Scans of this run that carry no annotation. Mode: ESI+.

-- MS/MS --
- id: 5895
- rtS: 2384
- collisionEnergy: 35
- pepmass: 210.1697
168.0520 [0.068]
168.8586 [0.049]
192.9878 [1.000]

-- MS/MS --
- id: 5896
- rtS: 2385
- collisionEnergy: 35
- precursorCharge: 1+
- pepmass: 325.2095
212.0923 [0.024]
268.1725 [0.355]
269.1457 [1.000]
278.9902 [0.039]
283.0462 [0.025]
307.1193 [0.040]

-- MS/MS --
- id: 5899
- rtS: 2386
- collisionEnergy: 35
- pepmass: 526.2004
410.1945 [0.119]
467.2381 [0.157]
480.2325 [0.180]
481.8198 [0.158]
482.9351 [0.460]
484.3132 [0.222]
485.0683 [0.258]
491.3336 [0.205]
498.8862 [0.169]
508.0159 [1.000]

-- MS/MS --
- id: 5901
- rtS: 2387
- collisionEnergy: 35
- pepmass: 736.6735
646.4131 [0.430]
681.1589 [0.450]
690.8649 [0.317]
692.0312 [0.735]
696.2953 [0.430]
719.5938 [1.000]

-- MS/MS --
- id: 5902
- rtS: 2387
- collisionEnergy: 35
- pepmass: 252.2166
151.0337 [0.029]
194.1487 [0.023]
207.0860 [1.000]
210.9384 [0.341]
228.9286 [0.066]
233.9199 [0.125]
235.0007 [0.073]
235.8870 [0.032]
245.8888 [0.034]

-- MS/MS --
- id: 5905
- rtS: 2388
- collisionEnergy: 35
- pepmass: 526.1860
302.0803 [0.236]
354.0389 [0.385]
451.9033 [0.321]
464.0769 [0.533]
480.1644 [0.142]
480.8639 [0.529]
489.7451 [1.000]
506.0952 [0.224]
507.4167 [0.191]
508.2215 [0.867]

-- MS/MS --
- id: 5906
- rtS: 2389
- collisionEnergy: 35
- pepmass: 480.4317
193.1666 [0.202]
207.9736 [0.396]
347.8692 [0.151]
372.1007 [0.148]
375.1677 [0.139]
399.2933 [0.305]
406.0051 [0.212]
419.4727 [0.151]
420.5053 [0.217]
427.0583 [0.290]
434.0042 [0.165]
435.2190 [0.125]
438.8728 [0.704]
444.0719 [0.565]
444.9263 [0.342]
460.1878 [0.216]
462.3122 [1.000]
463.2282 [0.867]

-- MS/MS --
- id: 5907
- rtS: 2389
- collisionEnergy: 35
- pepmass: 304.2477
97.0794 [0.026]
102.8882 [0.021]
139.1800 [0.030]
142.0594 [0.037]
172.1951 [0.022]
183.1678 [0.215]
184.8299 [0.132]
198.9936 [0.115]
208.2113 [0.024]
212.9631 [0.058]
214.9893 [0.123]
241.1274 [0.614]
245.2457 [0.028]
247.9531 [0.038]
258.2477 [0.114]
258.9836 [0.407]
262.8224 [0.479]
276.0102 [0.111]
276.7192 [0.023]
286.2440 [1.000]
287.0290 [0.592]

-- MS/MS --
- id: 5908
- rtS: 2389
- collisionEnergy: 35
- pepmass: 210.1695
167.9131 [0.146]
168.9511 [0.109]
186.8297 [0.025]
191.9888 [0.076]
193.0879 [1.000]

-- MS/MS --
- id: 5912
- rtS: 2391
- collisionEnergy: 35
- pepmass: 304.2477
87.9949 [0.027]
161.9766 [0.041]
170.0065 [0.021]
179.9732 [0.040]
182.9826 [0.205]
185.1434 [0.097]
198.9215 [0.059]
215.1447 [0.310]
240.9820 [0.906]
245.1100 [0.077]
258.8679 [0.292]
261.7085 [0.040]
262.8743 [0.371]
264.0200 [0.041]
268.9419 [0.111]
273.0754 [0.021]
274.9887 [0.045]
276.9937 [0.060]
280.9112 [0.049]
286.2001 [0.895]
287.0291 [1.000]
292.8632 [0.145]

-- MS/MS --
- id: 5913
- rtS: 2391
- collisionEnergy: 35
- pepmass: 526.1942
408.1318 [0.082]
444.8414 [0.583]
467.5012 [0.149]
476.3899 [0.384]
489.9740 [1.000]
502.9468 [0.490]
507.8569 [0.149]

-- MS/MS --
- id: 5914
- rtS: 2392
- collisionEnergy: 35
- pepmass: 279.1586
148.9524 [0.281]
161.1020 [0.023]
166.8615 [0.088]
204.7993 [1.000]
219.1645 [0.023]
221.2192 [0.051]
223.0400 [0.029]
235.0337 [0.036]
237.9147 [0.026]
243.1518 [0.034]
251.2056 [0.029]
261.1557 [0.238]

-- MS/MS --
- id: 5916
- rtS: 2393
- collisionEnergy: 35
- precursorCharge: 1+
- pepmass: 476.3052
459.2343 [1.000]

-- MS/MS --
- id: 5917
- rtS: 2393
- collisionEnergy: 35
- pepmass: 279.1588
94.9227 [0.020]
147.1367 [0.047]
148.9951 [0.411]
166.9074 [0.090]
200.9282 [0.038]
204.2465 [0.135]
204.9329 [1.000]
219.0326 [0.025]
221.1340 [0.050]
223.1035 [0.026]
233.0676 [0.026]
238.1242 [0.025]
243.1730 [0.050]
251.0480 [0.030]
261.1282 [0.193]

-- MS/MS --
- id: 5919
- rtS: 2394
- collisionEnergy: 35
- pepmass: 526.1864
168.9881 [0.390]
373.2124 [0.452]
390.8738 [0.413]
393.9105 [0.321]
424.0343 [0.182]
454.8679 [0.438]
480.2254 [1.000]
481.0535 [0.251]
485.8762 [0.275]
491.3377 [0.159]
492.2161 [0.916]

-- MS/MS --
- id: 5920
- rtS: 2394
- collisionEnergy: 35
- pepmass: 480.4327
168.1429 [0.241]
234.0450 [0.223]
250.9997 [0.554]
259.1226 [0.206]
332.9984 [0.480]
338.1809 [0.203]
354.3178 [0.206]
363.4128 [0.414]
367.2391 [0.328]
367.8661 [0.345]
378.1663 [0.687]
406.8084 [0.581]
416.3576 [0.691]
421.2400 [0.206]
434.2013 [0.481]
446.3701 [0.258]
461.1664 [0.275]
462.0896 [0.875]
463.1714 [0.286]
465.0560 [0.957]
469.8964 [1.000]

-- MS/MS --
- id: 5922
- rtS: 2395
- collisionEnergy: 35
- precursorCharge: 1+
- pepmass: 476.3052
459.2496 [1.000]

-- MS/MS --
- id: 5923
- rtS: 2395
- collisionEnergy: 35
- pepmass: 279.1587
94.9441 [0.023]
148.9687 [0.397]
167.0248 [0.090]
203.8725 [0.100]
204.9341 [1.000]
233.1820 [0.020]
235.0448 [0.023]
237.1839 [0.021]
237.9409 [0.038]
261.1426 [0.152]
262.0968 [0.023]

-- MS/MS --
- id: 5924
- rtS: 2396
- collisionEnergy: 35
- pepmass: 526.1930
460.8610 [0.260]
479.9359 [0.377]
481.7751 [0.538]
482.8660 [0.170]
490.1186 [0.419]
491.0411 [0.192]
494.9227 [0.775]
507.7757 [1.000]

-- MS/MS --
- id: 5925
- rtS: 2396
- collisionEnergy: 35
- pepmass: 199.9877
96.9205 [0.022]
97.9987 [0.034]
108.0580 [0.022]
158.9065 [1.000]
181.9939 [0.031]

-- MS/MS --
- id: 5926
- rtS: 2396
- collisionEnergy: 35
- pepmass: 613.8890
343.2910 [0.437]
356.0218 [0.366]
373.9430 [0.220]
496.8747 [1.000]
523.6211 [0.160]
554.0840 [0.150]
568.3377 [0.595]
594.0920 [0.405]
595.3876 [0.336]

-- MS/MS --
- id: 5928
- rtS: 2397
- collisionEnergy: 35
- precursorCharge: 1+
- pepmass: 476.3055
459.2089 [1.000]

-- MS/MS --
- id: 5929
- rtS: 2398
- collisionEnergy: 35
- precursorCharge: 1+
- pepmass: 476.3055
460.1783 [1.000]

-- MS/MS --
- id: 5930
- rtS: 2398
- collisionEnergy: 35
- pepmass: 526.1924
463.1500 [0.300]
481.7502 [0.417]
482.5557 [1.000]
490.2809 [0.508]
508.1644 [0.913]

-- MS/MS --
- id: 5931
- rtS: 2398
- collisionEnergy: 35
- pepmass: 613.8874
308.9062 [0.104]
357.0211 [0.237]
487.4063 [0.208]
520.0944 [0.177]
525.8032 [0.103]
533.8472 [0.093]
547.7997 [0.166]
580.0121 [0.103]
595.6530 [1.000]
597.2659 [0.342]
598.9540 [0.229]

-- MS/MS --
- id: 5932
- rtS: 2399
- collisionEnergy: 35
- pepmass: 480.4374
193.9264 [0.175]
209.1051 [0.313]
243.0590 [0.173]
302.8879 [0.233]
380.3102 [0.244]
381.9105 [0.151]
394.1358 [0.358]
398.8185 [0.152]
406.9039 [0.246]
408.1592 [0.128]
411.1693 [0.151]
416.3262 [0.234]
435.0787 [0.705]
436.3656 [0.163]
438.2529 [0.568]
443.8232 [0.405]
461.9187 [1.000]
463.1789 [0.196]
475.5681 [0.359]

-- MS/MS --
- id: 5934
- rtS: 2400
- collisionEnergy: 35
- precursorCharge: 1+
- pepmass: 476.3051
460.1557 [1.000]

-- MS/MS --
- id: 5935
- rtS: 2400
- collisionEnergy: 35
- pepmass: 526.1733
306.2577 [0.369]
440.2153 [0.238]
456.8754 [0.473]
468.0395 [0.257]
480.0320 [0.184]
484.9186 [0.481]
508.2471 [1.000]

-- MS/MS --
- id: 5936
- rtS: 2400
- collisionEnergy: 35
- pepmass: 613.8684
265.0963 [0.369]
343.4103 [1.000]
355.9898 [0.225]
464.1588 [0.427]
567.8956 [0.702]
569.2671 [0.914]
572.5654 [0.845]
595.3832 [0.225]
596.2773 [0.760]

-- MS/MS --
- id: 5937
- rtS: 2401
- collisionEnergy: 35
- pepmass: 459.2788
130.8512 [0.060]
132.9849 [1.000]
174.8439 [0.229]
177.1088 [0.975]
221.0019 [0.500]
223.0923 [0.079]
265.0518 [0.676]
283.2930 [0.192]
297.9478 [0.034]
308.1088 [0.040]
309.1778 [0.474]
327.3821 [0.191]
353.0129 [0.534]
371.3485 [0.557]
397.2251 [0.070]
398.1652 [0.037]
400.3523 [0.026]
412.8272 [0.042]
415.2688 [0.348]
417.6531 [0.225]
430.7440 [0.029]
431.8401 [0.074]
441.1176 [0.393]
444.8055 [0.042]

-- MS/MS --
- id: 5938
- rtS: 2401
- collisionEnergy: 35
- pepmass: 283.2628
81.0511 [0.041]
83.0325 [0.022]
94.9958 [0.155]
96.9630 [0.054]
107.1225 [0.033]
108.9595 [0.108]
111.1479 [0.037]
112.8813 [0.033]
121.0111 [0.068]
123.1132 [0.066]
134.9923 [0.125]
137.0778 [0.038]
138.8757 [0.024]
149.0910 [0.111]
150.9236 [0.058]
155.0529 [0.058]
163.1269 [0.082]
165.1559 [0.052]
167.0674 [0.031]
177.1142 [0.129]
183.1998 [0.030]
184.9492 [0.025]
195.1543 [0.034]
199.0612 [0.030]
207.1630 [0.029]
213.1294 [0.106]
223.1565 [0.023]
225.0897 [0.047]
227.1659 [0.047]
236.9451 [0.022]
239.1151 [0.047]
241.2471 [0.038]
255.1113 [0.029]
265.2181 [1.000]
266.1757 [0.028]
267.1846 [0.039]

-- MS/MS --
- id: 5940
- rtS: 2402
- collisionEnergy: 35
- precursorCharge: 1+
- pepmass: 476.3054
460.1862 [1.000]

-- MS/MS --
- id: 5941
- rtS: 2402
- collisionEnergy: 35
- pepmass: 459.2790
132.9666 [0.709]
177.0164 [1.000]
179.0685 [0.069]
219.1193 [0.082]
219.8253 [0.067]
221.0358 [0.700]
223.1685 [0.037]
239.2495 [0.196]
253.1332 [0.036]
265.1134 [0.498]
267.1858 [0.086]
283.2556 [0.032]
309.1809 [0.289]
313.2280 [0.032]
327.2320 [0.150]
335.0182 [0.021]
347.3199 [0.083]
353.0448 [0.299]
361.2464 [0.029]
371.4346 [0.658]
397.0653 [0.045]
399.9312 [0.151]
412.9636 [0.205]
414.1712 [0.034]
415.1995 [0.439]
418.1005 [0.268]
436.4467 [0.082]
441.0014 [0.334]
442.0310 [0.080]
444.6795 [0.093]
449.2854 [0.056]

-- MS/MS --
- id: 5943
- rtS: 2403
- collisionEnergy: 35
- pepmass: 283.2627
94.8844 [0.183]
97.1256 [0.025]
107.0202 [0.040]
108.9524 [0.159]
121.0634 [0.045]
123.0478 [0.084]
135.1051 [0.104]
137.0568 [0.030]
149.1068 [0.094]
151.1438 [0.068]
162.9986 [0.053]
165.0740 [0.030]
177.0668 [0.065]
183.0096 [0.028]
191.1999 [0.050]
198.8586 [0.021]
205.1433 [0.027]
225.0395 [0.047]
227.1838 [0.032]
237.2171 [0.023]
247.1941 [0.394]
265.2284 [1.000]
267.0160 [0.047]

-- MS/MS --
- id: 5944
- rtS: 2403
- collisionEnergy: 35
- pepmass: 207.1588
88.9644 [0.247]
100.8972 [0.028]
122.9568 [0.029]
133.0158 [0.522]
145.0385 [0.340]
151.0852 [1.000]
163.1617 [0.028]
165.9007 [0.025]
189.1148 [0.088]

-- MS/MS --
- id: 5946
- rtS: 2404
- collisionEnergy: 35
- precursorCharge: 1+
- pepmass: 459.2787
132.8498 [0.415]
157.0237 [0.039]
165.0503 [0.037]
174.8788 [0.192]
177.0541 [1.000]
195.1168 [0.058]
204.7864 [0.061]
218.8707 [0.083]
221.0720 [0.782]
223.0620 [0.064]
239.1920 [0.556]
246.9495 [0.037]
265.1932 [0.379]
280.8214 [0.052]
283.2502 [0.308]
292.9251 [0.088]
309.1187 [0.438]
327.2444 [0.128]
328.2344 [0.121]
339.2637 [0.162]
353.2438 [0.217]
363.2474 [0.145]
371.3719 [0.750]
385.9869 [0.040]
394.7277 [0.025]
397.0503 [0.128]
412.8002 [0.184]
415.2720 [0.735]
423.0537 [0.040]
431.2465 [0.067]
441.0138 [0.365]
441.7037 [0.134]
456.9732 [0.138]

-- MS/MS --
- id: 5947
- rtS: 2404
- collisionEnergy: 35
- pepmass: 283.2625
94.9448 [0.186]
96.8671 [0.028]
106.9859 [0.032]
109.0955 [0.163]
120.9892 [0.075]
123.1157 [0.101]
135.0362 [0.170]
137.0995 [0.081]
149.1187 [0.129]
151.0871 [0.061]
154.9321 [0.037]
163.0857 [0.077]
166.9814 [0.026]
168.9926 [0.036]
171.1807 [0.027]
175.1222 [0.023]
177.1446 [0.064]
179.0003 [0.036]
184.8955 [0.079]
195.0556 [0.020]
206.8660 [0.024]
213.0954 [0.040]
225.1676 [0.029]
227.0505 [0.037]
237.0437 [0.102]
239.0326 [0.072]
240.8911 [0.033]
247.1968 [0.441]
254.9430 [0.026]
265.2225 [1.000]
266.1732 [0.098]
267.0368 [0.079]

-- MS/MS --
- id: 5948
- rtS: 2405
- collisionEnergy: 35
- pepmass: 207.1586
88.9436 [0.223]
133.0165 [0.474]
145.0009 [0.310]
151.0882 [1.000]
165.9879 [0.026]
179.1555 [0.033]
189.1751 [0.083]

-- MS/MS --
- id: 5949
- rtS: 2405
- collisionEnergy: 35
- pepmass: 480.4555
190.0874 [0.701]
337.7811 [0.418]
344.8019 [0.603]
351.8407 [0.543]
363.1405 [0.548]
416.3239 [0.549]
433.2689 [0.443]
435.0647 [0.907]
435.8959 [0.643]
439.1519 [1.000]
445.0787 [0.549]
456.0036 [0.386]
460.2560 [0.765]
462.0042 [0.907]
463.5658 [0.772]

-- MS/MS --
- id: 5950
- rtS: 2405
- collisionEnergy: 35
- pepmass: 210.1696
85.0439 [0.031]
122.0125 [0.060]
126.8448 [0.060]
149.0345 [0.105]
152.1758 [0.020]
154.0806 [0.067]
163.0516 [0.025]
164.0792 [0.143]
167.8260 [0.329]
168.8721 [0.779]
178.9772 [0.025]
182.9981 [0.026]
186.8759 [0.048]
192.1393 [0.244]
193.0937 [1.000]
194.1345 [0.063]

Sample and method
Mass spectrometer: LTQ-FT (Thermo Fisher Scientific)
Sample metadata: a blank or control run
Study: LC-MS analysis of parsley
Repository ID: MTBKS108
